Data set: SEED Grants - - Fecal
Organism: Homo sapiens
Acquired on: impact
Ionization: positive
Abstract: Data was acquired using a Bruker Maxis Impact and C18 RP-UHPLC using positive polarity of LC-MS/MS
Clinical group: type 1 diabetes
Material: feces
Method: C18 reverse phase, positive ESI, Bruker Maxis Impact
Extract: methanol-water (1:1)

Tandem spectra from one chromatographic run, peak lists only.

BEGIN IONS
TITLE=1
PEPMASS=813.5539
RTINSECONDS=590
810.6337 999
810.4313 994
809.6839 846
809.9350 602
810.8347 552
621.3936 490
505.3202 447
679.4370 445
563.3600 442
811.0358 434
810.2355 423
117.0881 404
447.2778 395
737.4739 379
389.2371 352
810.1882 305
809.4331 294
157.0990 291
795.5181 256
811.2401 233
233.1678 177
175.1273 169
END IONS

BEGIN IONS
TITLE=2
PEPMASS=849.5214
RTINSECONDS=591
815.5315 999
816.0327 823
816.5364 507
817.0361 194
846.4501 79
846.9537 63
817.5369 42
846.0529 40
831.1989 37
815.0252 36
814.5137 36
719.4944 35
337.0917 31
END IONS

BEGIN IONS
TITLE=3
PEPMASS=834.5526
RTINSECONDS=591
831.1971 999
831.4482 914
831.6992 592
830.9451 498
831.9474 317
389.2394 217
117.0879 190
621.3945 179
447.2792 175
832.1978 171
505.3174 170
563.3568 156
157.0984 142
679.4379 140
175.1275 114
795.5103 114
186.1188 95
233.1684 91
737.4778 90
226.9446 86
99.0778 81
331.1989 71
END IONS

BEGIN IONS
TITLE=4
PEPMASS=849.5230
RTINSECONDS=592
815.5318 999
816.0338 871
816.5356 521
817.0357 195
846.4485 82
846.9537 71
817.5369 56
337.0924 45
831.4445 43
845.6607 42
846.0526 42
831.2002 39
814.5203 37
719.4872 33
846.2537 33
845.8616 32
847.4525 32
END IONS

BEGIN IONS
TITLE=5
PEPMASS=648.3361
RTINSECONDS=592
337.0944 999
645.3394 565
645.6752 489
648.3387 379
634.3317 361
635.3387 355
634.5349 326
635.1675 325
646.0086 311
635.5047 246
634.1295 240
634.7380 229
635.0049 220
628.0009 181
338.0963 174
628.1693 143
634.9355 142
646.3942 116
144.0738 114
210.1123 110
613.1551 109
177.1054 103
END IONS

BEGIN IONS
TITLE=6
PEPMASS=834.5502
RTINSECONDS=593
831.1941 999
831.4454 828
830.9445 621
831.6997 523
831.9508 279
505.3179 199
389.2391 182
447.2775 178
832.1964 150
563.3580 141
621.3987 132
175.1268 128
679.4306 120
117.0882 109
832.4415 97
186.1188 94
157.0988 91
233.1686 89
719.4905 89
795.5135 81
737.4733 80
226.9462 78
END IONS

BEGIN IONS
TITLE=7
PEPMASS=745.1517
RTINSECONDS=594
745.1533 999
743.1434 890
743.3972 670
725.8055 493
742.8929 488
743.6492 395
725.4675 322
731.3907 239
726.1415 218
731.1927 216
731.5876 171
726.4763 134
731.7906 123
730.9874 115
722.5796 114
722.3823 91
704.9708 86
704.5716 79
741.4550 76
722.7795 72
704.7684 71
741.5532 69
END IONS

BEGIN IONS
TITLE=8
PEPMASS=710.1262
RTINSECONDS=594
695.9702 999
710.1257 873
696.1708 749
695.7673 706
707.4509 609
696.3713 593
708.5458 440
707.7709 386
365.1216 348
696.5672 294
687.3641 290
708.1112 257
687.1663 248
708.3802 246
708.4579 246
686.5240 241
686.8657 186
701.3759 175
669.5600 166
166.0855 162
669.7564 162
689.3708 153
END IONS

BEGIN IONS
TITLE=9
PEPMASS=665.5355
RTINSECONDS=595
652.1467 999
651.7419 715
663.4334 693
652.3428 644
651.9442 558
663.7555 377
652.5505 325
657.5169 317
642.6754 298
657.3541 285
642.3386 281
657.1729 256
642.5038 254
642.9437 243
635.3321 222
643.3361 194
645.3428 192
657.6829 185
166.0851 177
657.0228 176
226.9451 168
652.7465 168
END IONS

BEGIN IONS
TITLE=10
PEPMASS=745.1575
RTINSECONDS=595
745.1528 999
743.1447 558
743.3978 436
742.8976 367
743.6469 309
725.4716 275
725.8085 256
731.1884 182
731.3915 167
730.9927 122
726.1476 118
731.5906 114
731.7905 95
726.4821 72
722.5887 70
722.3817 68
741.8029 64
741.4640 63
704.9766 60
704.7804 53
732.3935 51
704.5848 51
END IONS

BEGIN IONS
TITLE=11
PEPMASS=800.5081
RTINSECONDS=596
800.5093 999
798.1758 471
798.4270 468
797.9274 330
798.6783 321
798.9277 152
784.0166 48
784.2234 44
787.1729 40
784.4131 37
757.3975 31
226.9462 26
798.5947 25
758.0157 24
786.9190 24
797.4951 24
775.6156 23
775.2121 20
784.6205 19
787.6714 19
798.0259 19
749.4031 18
END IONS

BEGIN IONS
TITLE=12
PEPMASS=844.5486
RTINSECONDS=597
844.5513 999
842.2046 235
842.4517 160
841.9498 127
842.7028 98
842.9510 66
841.8887 46
841.5512 43
815.5285 42
816.0365 31
842.5543 22
842.8898 18
226.9460 14
816.5352 13
389.2397 12
737.4786 11
563.3618 10
505.3193 10
842.3185 9
621.3992 9
809.4210 9
117.0872 9
END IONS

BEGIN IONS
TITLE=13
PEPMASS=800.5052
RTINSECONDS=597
800.5076 999
798.1766 802
798.4254 714
798.6807 473
797.9233 465
798.9272 235
784.2289 95
797.4909 77
787.1775 54
765.1556 49
757.8056 46
775.2213 45
775.0214 43
787.4199 42
775.6199 41
784.0289 40
798.2849 40
757.6091 40
226.9462 40
798.5814 39
784.4226 38
765.6611 33
END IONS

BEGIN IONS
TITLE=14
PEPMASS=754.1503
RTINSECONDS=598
754.1534 999
739.9911 315
739.7943 267
751.4812 251
740.3983 242
740.2009 194
731.3958 180
750.4890 143
750.9849 132
226.9465 124
731.1896 124
723.1954 117
740.5981 117
752.0002 110
713.5766 100
752.2219 96
721.1414 90
752.4911 87
731.5887 84
751.8015 81
704.9700 80
713.9835 79
END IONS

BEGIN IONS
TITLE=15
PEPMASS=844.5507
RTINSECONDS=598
844.5511 999
842.2040 82
842.4495 55
841.9472 42
842.7037 37
842.9525 24
841.8880 18
841.5494 14
842.5464 12
447.2769 9
842.8892 9
563.3546 8
505.3203 7
117.0886 7
621.3911 7
226.9442 6
186.1158 6
679.4313 6
815.5328 6
842.7776 6
816.0363 6
737.4761 5
END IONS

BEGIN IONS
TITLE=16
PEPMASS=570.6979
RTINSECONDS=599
570.6981 999
226.9447 45
158.9588 29
337.0965 28
322.8557 17
287.1879 16
365.1346 16
567.2943 16
90.9729 15
538.2767 15
216.9191 13
227.9489 13
390.8421 12
554.8904 12
567.7866 12
184.8860 11
409.2505 11
END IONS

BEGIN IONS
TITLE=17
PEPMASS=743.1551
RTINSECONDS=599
739.9929 999
740.1931 976
740.3957 675
739.7927 465
743.1443 409
740.5933 346
731.3896 245
740.7943 241
731.1919 209
713.5801 197
713.7828 171
741.4636 139
730.9885 133
725.4654 118
740.5330 109
740.4714 105
731.5909 104
713.9799 98
714.1807 91
713.3759 90
740.9968 75
725.8067 73
END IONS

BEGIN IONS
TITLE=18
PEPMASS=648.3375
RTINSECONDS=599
337.0927 999
635.3358 329
645.6727 325
648.3403 270
645.3353 248
635.1697 242
634.5343 232
646.0090 228
634.1352 200
635.5041 190
634.3340 173
634.7358 153
338.0993 149
634.9953 114
635.6716 111
646.3406 110
634.9346 99
627.9987 65
166.0832 62
613.3221 52
625.3311 51
625.5300 51
END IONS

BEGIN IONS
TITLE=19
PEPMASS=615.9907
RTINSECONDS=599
613.3238 999
615.9882 933
613.1542 730
613.4930 456
613.6577 427
605.8204 403
612.9851 367
606.1461 344
599.1115 288
605.9937 265
599.3181 261
605.6541 200
600.0612 199
188.0980 190
591.1439 144
216.9155 139
590.3143 129
606.3177 125
133.0840 124
613.8312 123
599.5157 121
158.9603 115
END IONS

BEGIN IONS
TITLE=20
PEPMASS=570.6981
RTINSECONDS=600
570.6976 999
158.9610 23
569.1244 21
226.9419 18
567.2954 14
129.9840 11
287.1901 11
144.0735 10
161.0166 10
337.0890 10
390.8384 9
322.8546 9
90.9738 9
447.2836 8
227.9470 8
365.1181 7
505.3101 7
END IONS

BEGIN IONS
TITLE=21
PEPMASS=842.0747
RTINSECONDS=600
505.3173 999
226.9446 988
563.3578 983
621.3970 864
679.4364 710
737.4765 580
839.5356 577
362.9136 556
447.2784 512
389.2387 501
795.5150 494
175.1288 428
838.2156 425
738.4769 411
117.0871 396
622.3956 387
796.5172 384
564.3591 383
430.8998 379
99.0772 375
233.1660 363
838.5380 341
END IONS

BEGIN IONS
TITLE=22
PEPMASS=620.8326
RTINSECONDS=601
620.8277 999
539.9889 988
607.9195 963
608.1185 711
607.7223 595
617.3297 546
226.9415 487
613.1552 487
477.9661 414
606.1523 408
166.0852 400
605.9844 397
557.9987 393
613.3229 347
216.9156 295
608.3143 294
455.9684 285
613.4922 274
600.3176 259
612.9858 241
158.9599 234
END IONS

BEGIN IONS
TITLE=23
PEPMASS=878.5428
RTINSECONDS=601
845.0532 999
844.5505 972
845.5535 651
875.2202 272
875.4732 250
846.0580 198
875.7224 183
874.9679 117
875.9700 80
876.2297 55
846.5512 44
843.5360 32
END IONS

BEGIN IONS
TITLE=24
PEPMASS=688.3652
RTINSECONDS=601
686.6981 999
686.5304 709
678.3613 707
678.5599 697
688.3633 697
679.3617 540
678.1611 466
678.7610 425
686.3661 343
664.6839 338
660.7491 322
679.5323 285
679.1885 276
660.5505 257
661.1465 248
660.9507 232
166.0848 231
664.8488 217
133.0819 201
144.0732 198
657.3481 164
664.5145 161
END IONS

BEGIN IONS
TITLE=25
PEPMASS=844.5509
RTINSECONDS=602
844.5507 999
842.2015 24
842.4528 19
842.7021 13
841.9525 13
447.2759 8
841.8947 7
621.3933 7
842.9510 7
563.3593 6
679.4346 6
505.3155 6
737.4727 5
END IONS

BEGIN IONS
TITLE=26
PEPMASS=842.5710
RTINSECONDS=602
563.3563 999
505.3199 928
621.3960 888
679.4343 884
737.4734 845
389.2377 841
117.0876 785
447.2786 679
175.1275 654
157.0988 564
795.5175 497
186.1187 477
157.1155 445
226.9435 428
622.3977 414
680.4345 368
215.1382 329
115.0714 278
233.1663 277
END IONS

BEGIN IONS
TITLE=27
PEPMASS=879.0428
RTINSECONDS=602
844.5502 999
845.0517 799
845.5543 413
846.0548 175
875.4694 143
875.7213 98
875.2190 97
846.5580 54
875.9689 52
END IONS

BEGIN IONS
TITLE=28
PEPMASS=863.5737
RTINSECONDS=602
389.2382 999
505.3171 986
621.3925 962
679.4377 843
563.3539 836
447.2771 817
175.1276 795
157.0984 766
117.0874 738
157.1165 649
737.4753 597
233.1683 512
186.1194 482
738.4813 458
680.4395 457
795.5087 431
331.1985 389
506.3187 357
564.3572 356
99.0785 339
115.0712 331
622.4008 327
END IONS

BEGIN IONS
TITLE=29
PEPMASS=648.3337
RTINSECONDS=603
337.0927 999
645.3400 311
645.6731 291
634.3365 251
635.1699 243
648.3386 230
635.3333 222
635.5077 157
634.5328 153
634.7338 132
338.0956 127
646.0048 115
634.1333 111
635.0065 108
635.6727 104
627.9919 90
144.0737 85
646.3429 71
627.8336 69
645.4264 68
188.0985 65
625.5301 65
END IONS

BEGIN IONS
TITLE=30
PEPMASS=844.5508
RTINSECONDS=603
844.5519 999
842.2049 18
842.4504 17
841.9513 11
842.7059 10
447.2785 7
621.3943 7
563.3551 7
505.3155 6
842.9540 6
737.4717 6
679.4371 6
841.8904 5
END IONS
